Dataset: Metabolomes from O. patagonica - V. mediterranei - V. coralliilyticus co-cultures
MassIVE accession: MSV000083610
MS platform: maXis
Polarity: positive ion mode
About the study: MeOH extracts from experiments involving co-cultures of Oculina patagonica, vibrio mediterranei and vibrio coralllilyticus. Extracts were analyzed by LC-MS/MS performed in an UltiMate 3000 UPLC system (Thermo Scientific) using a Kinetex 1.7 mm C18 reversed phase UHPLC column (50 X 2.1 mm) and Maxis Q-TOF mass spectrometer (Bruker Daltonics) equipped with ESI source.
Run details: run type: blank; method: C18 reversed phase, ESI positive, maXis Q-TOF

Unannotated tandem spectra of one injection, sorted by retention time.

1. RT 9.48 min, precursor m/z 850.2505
167.058   4
223.064   19
224.063   5
225.042   10
266.996   7
281.050   11
285.009   13
286.007   5
297.084   7
298.080   5
299.061   25
300.063   10
301.066   5
341.017   16
342.023   6
343.014   5
355.070   100
356.069   27
357.070   13
359.029   30
360.030   7
361.025   6
371.100   23
372.107   7
415.036   7
429.086   24
430.088   8
445.120   6

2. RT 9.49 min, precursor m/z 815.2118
147.064   6
149.045   21
167.057   25
221.086   16
222.087   5
225.041   25
239.095   47
240.095   10
266.999   13
281.053   33
285.008   27
286.013   11
299.062   31
300.064   27
301.063   8
326.970   6
341.017   15
344.974   12
355.069   100
356.069   30
357.071   16
359.028   24
360.031   8
400.989   6
415.032   18
416.036   11
418.998   8
429.079   5

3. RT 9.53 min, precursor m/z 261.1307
133.961   5
178.114   8
184.097   14
207.110   8
232.868   9
261.130   100

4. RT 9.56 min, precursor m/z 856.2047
149.044   11
190.907   10
223.067   13
268.998   8
281.039   13
299.058   12
301.070   7
345.965   7
347.951   8
355.074   30
356.044   9
356.068   18
357.065   21
358.075   11
359.023   7
359.072   9
361.027   8
372.063   8
373.111   14
417.037   8
430.077   7
432.098   11
506.108   19
655.122   7
692.452   8
761.178   12
842.526   9
856.210   100

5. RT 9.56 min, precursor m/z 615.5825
282.280   74
287.170   64
290.828   91
535.970   100

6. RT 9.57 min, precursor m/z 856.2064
125.096   10
223.236   13
224.069   22
225.055   14
226.062   12
268.003   10
281.039   17
287.006   25
298.077   11
299.056   15
344.971   15
355.069   27
356.074   25
357.070   22
358.070   23
359.034   19
359.070   18
360.026   14
361.022   17
363.140   12
371.124   10
375.076   11
430.089   11
443.069   11
600.985   11
657.548   10
817.856   11
856.207   100

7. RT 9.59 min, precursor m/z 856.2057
223.087   12
224.065   13
268.991   16
281.043   16
282.063   19
297.082   10
297.113   14
299.046   11
301.065   11
303.051   10
327.085   11
328.917   10
343.036   10
357.063   9
359.185   14
373.098   9
375.098   10
446.126   11
464.972   15
473.043   10
493.087   10
516.966   11
560.940   10
598.065   12
601.071   11
624.989   10
727.484   15
856.204   100

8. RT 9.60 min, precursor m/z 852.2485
162.911   8
167.053   10
177.912   8
223.064   18
224.062   14
251.014   7
268.996   7
286.012   18
297.081   11
299.060   12
341.016   14
341.977   7
342.023   8
342.066   9
355.022   7
355.071   100
356.071   24
357.067   21
358.061   11
359.024   26
361.024   10
371.100   16
372.102   10
429.095   17
430.091   12
431.084   12
446.109   14
477.063   9

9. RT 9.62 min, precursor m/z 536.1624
147.064   32
149.047   100
150.058   14
164.153   14
167.035   15
167.058   30
223.061   13
225.076   13
266.997   16
273.795   14
281.054   78
282.052   24
282.278   38
283.031   21
283.284   20
297.081   16
299.062   72
300.061   20
301.061   21
316.796   14
336.798   23
344.973   23
345.989   26
359.028   15
359.050   14
416.023   21
418.031   13
503.132   15

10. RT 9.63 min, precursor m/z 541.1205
125.097   1
149.043   2
150.049   2
151.041   2
167.052   2
168.056   1
169.050   3
209.027   1
239.113   2
241.098   1
272.106   2
280.996   1
281.055   3
282.046   1
282.273   2
283.048   6
284.047   4
299.063   3
301.029   2
301.064   5
302.070   2
302.095   2
303.044   1
328.964   2
344.025   1
361.029   2
417.035   2
541.121   100

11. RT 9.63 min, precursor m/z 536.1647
147.064   21
149.043   21
150.042   7
167.055   27
169.054   8
221.059   6
221.084   11
223.062   17
239.095   11
266.999   6
281.050   83
282.051   27
282.282   6
283.031   8
283.051   13
299.060   100
300.061   25
301.060   15
326.963   22
328.965   7
341.020   15
344.974   27
355.066   6
359.032   14
415.035   27
416.029   13
417.026   11
427.800   6

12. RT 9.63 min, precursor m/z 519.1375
147.065   19
149.048   42
151.038   9
163.093   6
167.055   38
168.052   10
169.056   8
207.026   7
221.085   12
223.060   10
225.040   16
227.024   8
239.096   21
248.991   6
281.051   99
282.052   30
283.028   13
299.061   100
300.057   27
301.076   8
326.964   35
328.958   10
341.018   12
344.975   46
345.979   9
346.973   7
416.031   6
417.040   15
